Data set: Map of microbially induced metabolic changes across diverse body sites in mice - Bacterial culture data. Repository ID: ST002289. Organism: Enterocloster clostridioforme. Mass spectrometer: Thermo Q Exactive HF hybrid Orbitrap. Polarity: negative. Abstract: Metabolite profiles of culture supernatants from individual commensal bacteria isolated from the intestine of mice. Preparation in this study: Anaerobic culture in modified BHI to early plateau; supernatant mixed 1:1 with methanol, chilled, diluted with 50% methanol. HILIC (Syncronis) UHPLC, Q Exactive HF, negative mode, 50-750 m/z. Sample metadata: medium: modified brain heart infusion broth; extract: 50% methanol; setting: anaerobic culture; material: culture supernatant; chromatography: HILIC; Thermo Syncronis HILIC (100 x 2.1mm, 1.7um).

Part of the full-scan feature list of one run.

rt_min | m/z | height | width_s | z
1.51 | 241.107 | 1.4e4 | 24 | -
1.51 | 335.107 | 1.0e4 | 16 | -
1.52 | 105.989 | 6.4e4 | 23 | -
1.52 | 130.050 | 1.2e4 | 14 | -
1.53 | 253.049 | 5.4e4 | 8 | 1
1.53 | 232.824 | 1.3e4 | 61 | -
1.54 | 238.107 | 1.9e4 | 14 | 1
1.54 | 237.816 | 8.7e3 | 67 | -
1.56 | 306.093 | 3.5e4 | 25 | 1
1.56 | 333.109 | 3.2e4 | 30 | -
1.56 | 382.149 | 2.4e4 | 30 | -
1.56 | 139.944 | 2.4e4 | 22 | -
1.56 | 299.729 | 9.1e3 | 32 | -
1.57 | 221.044 | 1.2e4 | 11 | -
1.57 | 119.036 | 9.0e3 | 5 | -
1.61 | 234.076 | 3.1e4 | 10 | 1
1.62 | 257.113 | 1.3e4 | 12 | -
1.62 | 382.197 | 1.3e4 | 15 | -
1.64 | 237.978 | 3.2e4 | 5 | 1
1.64 | 468.131 | 1.8e4 | 5 | 1
1.64 | 240.084 | 1.7e4 | 11 | -
1.66 | 100.926 | 1.8e4 | 8 | -
1.66 | 269.916 | 1.3e4 | 5 | -
1.67 | 100.952 | 2.1e4 | 33 | -
1.67 | 184.097 | 2.0e4 | 8 | -
1.67 | 272.022 | 1.4e4 | 10 | -
1.67 | 257.149 | 1.1e4 | 17 | -
1.67 | 470.237 | 1.0e4 | 10 | 1
1.68 | 131.034 | 7.4e4 | 16 | -
1.68 | 93.009 | 2.8e4 | 11 | -
1.68 | 344.123 | 2.3e4 | 28 | 1
1.68 | 271.931 | 9.6e3 | 7 | -
1.69 | 184.061 | 3.9e4 | 9 | -
1.69 | 130.087 | 3.7e4 | 11 | 1
1.73 | 220.035 | 2.4e4 | 8 | 1
1.73 | 202.108 | 2.0e4 | 11 | -
1.76 | 100.926 | 1.3e4 | 5 | -
1.77 | 146.927 | 1.7e4 | 5 | -
1.78 | 98.024 | 3.0e4 | 11 | -
1.78 | 172.061 | 9.6e3 | 16 | -
